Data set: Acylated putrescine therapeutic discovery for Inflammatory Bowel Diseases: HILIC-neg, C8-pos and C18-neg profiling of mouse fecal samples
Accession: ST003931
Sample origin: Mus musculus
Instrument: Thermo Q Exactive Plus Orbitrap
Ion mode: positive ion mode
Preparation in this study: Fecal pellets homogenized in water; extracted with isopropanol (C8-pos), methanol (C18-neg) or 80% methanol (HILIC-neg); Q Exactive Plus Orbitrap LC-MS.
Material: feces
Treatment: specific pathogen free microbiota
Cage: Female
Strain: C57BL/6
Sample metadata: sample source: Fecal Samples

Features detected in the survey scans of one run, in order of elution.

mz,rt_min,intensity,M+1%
229.199,5.96,5.0e5,-
381.317,5.96,4.7e5,-
594.413,5.96,4.6e5,-
450.394,5.97,1.0e6,-
653.608,5.97,3.1e5,-
711.574,5.97,6.4e5,55
464.410,5.98,9.1e5,29
813.657,5.98,4.3e5,54
652.604,5.98,7.5e5,-
432.360,5.99,5.9e5,-
616.092,5.99,5.9e5,96
657.560,5.99,2.9e5,43
640.121,6.00,3.0e5,64
407.313,6.02,5.8e5,-
625.111,6.02,3.6e5,89
630.767,6.03,3.9e5,111
610.436,6.03,5.1e5,103
461.362,6.04,5.9e5,34
595.760,6.04,5.8e5,-
771.574,6.04,5.8e5,46
433.367,6.04,4.2e5,32
351.289,6.04,4.1e5,24
422.326,6.04,1.6e6,-
449.337,6.04,7.7e5,27
279.159,6.04,5.2e5,18
363.287,6.04,4.3e5,26
645.443,6.04,3.0e5,-
429.240,6.05,3.3e5,28
296.219,6.05,6.5e5,-
490.425,6.05,2.9e5,39
581.084,6.06,6.0e5,106
626.463,6.06,4.6e5,41
423.330,6.06,4.5e5,16
596.094,6.06,5.9e5,57
358.308,6.06,1.5e6,-
567.078,6.06,3.1e5,-
425.305,6.07,5.9e5,30
367.368,6.07,4.6e5,23
552.402,6.08,5.6e5,25
566.409,6.08,5.5e5,88
408.308,6.09,8.2e5,29
551.733,6.09,4.0e5,85
537.058,6.09,3.5e5,-
486.430,6.12,7.5e5,36
355.261,6.12,6.7e5,24
694.520,6.13,3.5e5,74
511.283,6.14,9.0e5,30
393.298,6.15,5.3e5,21
402.357,6.15,3.3e5,-
388.342,6.15,4.1e5,-
446.398,6.15,3.5e5,-
635.439,6.16,3.8e5,102
446.375,6.17,1.8e6,-
411.362,6.17,3.2e5,40
485.339,6.18,1.6e6,32
324.326,6.18,3.9e5,-
682.447,6.18,3.7e5,52
505.436,6.18,3.2e5,-
445.368,6.19,7.1e5,-
644.793,6.19,4.2e5,64
659.468,6.19,2.9e5,-
644.458,6.20,4.0e5,31
373.331,6.21,4.6e5,24
395.313,6.21,1.2e6,26
437.339,6.21,9.0e5,34
441.336,6.21,8.8e5,29
472.378,6.21,5.7e5,34
351.287,6.21,3.4e5,-
630.117,6.22,4.3e5,71
615.776,6.22,3.3e5,-
425.305,6.23,7.0e5,30
601.101,6.23,3.1e5,-
629.783,6.24,4.8e5,-
447.383,6.25,1.6e6,33
615.107,6.25,4.9e5,105
555.368,6.25,5.9e5,32
600.766,6.25,5.1e5,-
467.386,6.25,3.1e5,49
585.756,6.26,5.5e5,81
577.350,6.27,3.9e5,40
600.432,6.27,5.1e5,-
571.081,6.27,3.5e5,104
434.399,6.28,7.6e5,34
238.067,6.28,3.2e5,-
399.362,6.29,9.6e5,33
306.277,6.29,8.8e5,22
407.293,6.29,2.9e5,-
326.305,6.29,6.4e5,26
309.279,6.29,6.3e5,21
556.405,6.29,4.1e5,76
278.245,6.29,3.8e5,21
256.227,6.29,3.5e5,-
369.231,6.29,3.3e5,-
425.378,6.30,1.0e6,-
329.242,6.30,9.7e5,22
323.226,6.30,8.3e5,19
391.213,6.30,7.7e5,21
607.497,6.30,7.2e5,38
383.247,6.30,5.1e5,24
629.479,6.30,5.1e5,43
